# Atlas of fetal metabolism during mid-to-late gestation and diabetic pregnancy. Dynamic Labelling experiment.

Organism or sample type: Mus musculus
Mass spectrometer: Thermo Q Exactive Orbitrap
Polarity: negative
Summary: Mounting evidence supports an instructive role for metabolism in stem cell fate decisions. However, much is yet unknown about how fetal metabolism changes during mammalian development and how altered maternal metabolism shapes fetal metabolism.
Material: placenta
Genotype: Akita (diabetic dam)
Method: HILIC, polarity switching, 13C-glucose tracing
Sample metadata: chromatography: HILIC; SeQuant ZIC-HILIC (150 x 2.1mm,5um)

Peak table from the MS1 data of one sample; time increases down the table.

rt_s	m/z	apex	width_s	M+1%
344	134.8932	1.0e5	12	-
344	149.0440	9.5e4	13	-
344	196.0637	8.6e4	12	-
344	232.8363	7.5e4	12	-
344	239.9858	7.1e4	12	-
344	156.9062	7.0e4	19	-
344	248.0530	7.0e4	16	-
344	208.9613	5.8e4	13	-
344	173.0807	5.0e4	25	-
344	145.0507	4.4e4	32	-
344	144.0004	3.3e4	26	-
347	145.0128	1.9e5	28	-
347	187.9872	1.9e5	13	-
347	189.9845	5.0e4	13	-
347	142.0495	4.3e4	37	-
347	114.0588	4.2e4	13	-
347	133.0505	3.6e4	76	-
347	131.0351	3.0e4	60	-
347	107.0429	3.0e4	101	-
347	122.0342	2.6e4	29	-
347	412.7462	2.0e4	16	-
350	320.0390	1.9e5	16	-
350	214.0111	1.7e5	10	-
350	170.0211	9.4e4	13	-
350	267.0735	7.2e4	16	-
350	145.0504	4.6e4	78	-
350	191.0661	3.6e4	13	-
350	189.0157	3.4e4	13	-
350	198.0771	2.5e4	67	-
350	146.0345	2.2e4	61	-
354	204.9119	2.2e5	22	-
354	303.8249	2.2e5	19	-
354	156.9506	2.1e5	25	-
354	119.0002	1.9e5	98	-
354	298.8605	1.8e5	22	-
354	254.8706	1.7e5	19	-
354	432.7363	1.7e5	13	-
354	496.7095	1.6e5	13	-
354	240.8564	1.6e5	22	-
354	260.8787	1.6e5	19	-
354	210.8807	1.5e5	19	-
354	341.8190	1.5e5	19	-
354	219.8810	1.4e5	19	-
354	474.7277	1.3e5	13	-
354	514.6814	1.2e5	13	-
354	436.7720	1.2e5	16	-
354	439.7383	1.2e5	13	-
354	194.9068	1.1e5	22	-
354	200.9406	1.1e5	25	-
354	416.7624	1.0e5	13	-
354	98.9471	9.4e4	22	-
354	320.8423	9.4e4	22	-
354	203.9071	9.1e4	22	-
354	270.8477	8.0e4	19	-
354	423.7644	7.7e4	13	-
354	287.8511	7.4e4	19	-
354	398.7903	7.3e4	13	-
354	401.7826	6.8e4	16	-
354	218.9127	6.0e4	28	-
354	476.7257	5.9e4	13	-
354	296.8229	5.9e4	16	-
354	125.9584	5.8e4	19	-
354	317.8216	5.7e4	13	-
354	438.7698	4.3e4	13	-
354	261.1487	3.6e4	152	-
354	100.9632	3.3e4	73	-
354	188.9017	3.1e4	25	-
354	97.9636	2.9e4	13	-
354	339.1986	2.3e4	28	-
354	144.0440	2.2e4	16	-
357	141.9722	1.9e5	105	-
357	360.7961	1.8e5	19	-
357	278.8508	1.7e5	19	-
357	338.8139	1.7e5	19	-
357	342.8240	1.3e5	19	-
357	359.7912	8.6e4	16	-
357	74.9664	8.5e4	105	-
357	498.7078	8.1e4	13	-
357	140.9381	6.3e4	62	-
357	236.8718	6.2e4	51	-
357	161.9560	6.0e4	66	-
357	231.0200	4.9e4	28	-
357	300.8583	4.8e4	13	-
357	198.9906	4.5e4	16	-
357	269.8791	4.4e4	13	-
357	179.9283	4.3e4	28	-
357	174.9227	3.7e4	58	-
357	263.8711	3.7e4	13	-
357	235.1693	3.6e4	149	-
360	258.0278	6.2e4	16	-
360	202.0822	3.2e4	13	-
360	139.0056	3.0e4	13	-
360	77.9682	2.6e4	143	-
360	95.0236	2.2e4	137	-
363	141.0654	1.7e5	15	-
363	209.0289	1.2e5	15	-
363	514.7585	1.1e5	18	-
363	498.7849	7.6e4	15	-
363	112.9864	5.2e4	56	-
363	403.8578	3.3e4	15	-
363	164.0703	3.1e4	25	-
363	94.9915	3.0e4	126	-
363	122.0344	2.6e4	13	-
363	88.0026	2.3e4	13	-
366	303.9022	1.8e5	21	-
366	432.8134	1.8e5	18	-
366	280.1029	1.7e5	12	-
366	162.9460	1.5e5	37	-
366	476.8030	1.3e5	18	-
366	416.8397	1.2e5	18	-
366	215.0314	1.0e5	15	-
366	359.8685	8.4e4	21	-
366	416.8783	8.0e4	15	-
366	161.0553	7.7e4	12	-
366	500.8605	7.4e4	12	-
366	362.8712	7.1e4	15	-
366	341.8578	7.0e4	12	-
366	344.8993	6.6e4	15	-
366	160.0599	6.5e4	15	-
366	332.8578	6.5e4	12	-
366	434.8114	5.6e4	18	-
366	516.7567	5.4e4	12	-
366	460.8294	4.7e4	12	-
366	414.8030	4.7e4	12	-
366	441.8139	4.5e4	12	-
366	343.8943	4.4e4	12	-
366	206.0293	4.1e4	21	-
369	130.0495	2.2e5	21	-
369	181.0468	2.0e5	15	-
369	204.0865	1.6e5	18	-
369	97.0256	1.6e5	18	-
369	222.9612	1.5e5	18	-
369	153.0308	1.4e5	15	-
369	112.9995	1.4e5	18	-
369	438.8472	1.3e5	18	-
369	75.0072	1.2e5	21	-
369	440.9226	1.2e5	12	-
369	523.1888	1.1e5	12	-
369	150.0158	1.1e5	18	-
369	516.8338	1.1e5	15	-
369	380.9979	1.0e5	12	-
369	434.8888	1.0e5	12	-
369	402.1155	1.0e5	12	-
369	281.0038	1.0e5	12	-
369	136.0155	1.0e5	18	-
369	278.9669	9.4e4	12	-
369	178.9713	9.0e4	15	-
369	478.8781	8.9e4	12	-
369	196.0729	8.8e4	15	-
369	258.9443	8.4e4	18	-
369	159.0284	8.0e4	12	-
369	340.8891	8.0e4	15	-
369	174.9556	7.8e4	15	-
369	123.0048	7.4e4	18	-
369	296.9002	7.4e4	15	-
369	347.1012	6.8e4	12	-
369	418.9149	6.6e4	12	-
369	462.0403	6.4e4	12	-
369	302.9337	6.2e4	18	-
369	599.9518	5.7e4	12	-
369	342.9649	5.7e4	12	-
369	143.0335	5.6e4	18	-
369	361.9438	5.5e4	12	-
369	175.0001	5.5e4	12	-
369	499.9960	5.4e4	12	-
369	483.1578	5.0e4	12	-
369	262.9540	4.4e4	12	-
369	395.9855	4.2e4	15	-
369	141.9533	4.0e4	27	-
369	418.8375	3.7e4	12	-
369	262.9157	3.6e4	12	-
369	93.0163	3.0e4	149	-
372	119.0335	2.2e5	15	-
372	423.2333	2.0e5	15	-
372	220.0815	2.0e5	15	-
372	206.1021	1.8e5	18	-
372	185.0055	1.6e5	18	-
372	116.0338	1.5e5	18	-
372	128.0700	1.4e5	21	-
372	220.1180	1.4e5	18	-
372	360.1051	1.2e5	15	-
372	287.9285	1.2e5	18	-
372	100.0389	1.2e5	15	-
372	181.9847	1.0e5	18	-
372	330.0793	1.0e5	12	-
372	245.0059	9.2e4	12	-
372	306.0407	8.9e4	18	-
372	327.1582	8.7e4	18	-
372	183.0260	5.7e4	15	-
372	260.1494	5.7e4	11	-
372	155.0101	5.5e4	15	-
372	344.0739	5.2e4	12	-
372	269.2113	3.1e4	44	-
375	156.0052	2.1e5	15	-
375	211.9720	1.7e5	12	-
375	211.0001	1.6e5	11	-
375	190.0344	1.0e5	50	-
375	236.0763	9.8e4	11	-
375	161.0441	7.1e4	21	-
378	310.0770	1.7e5	15	-
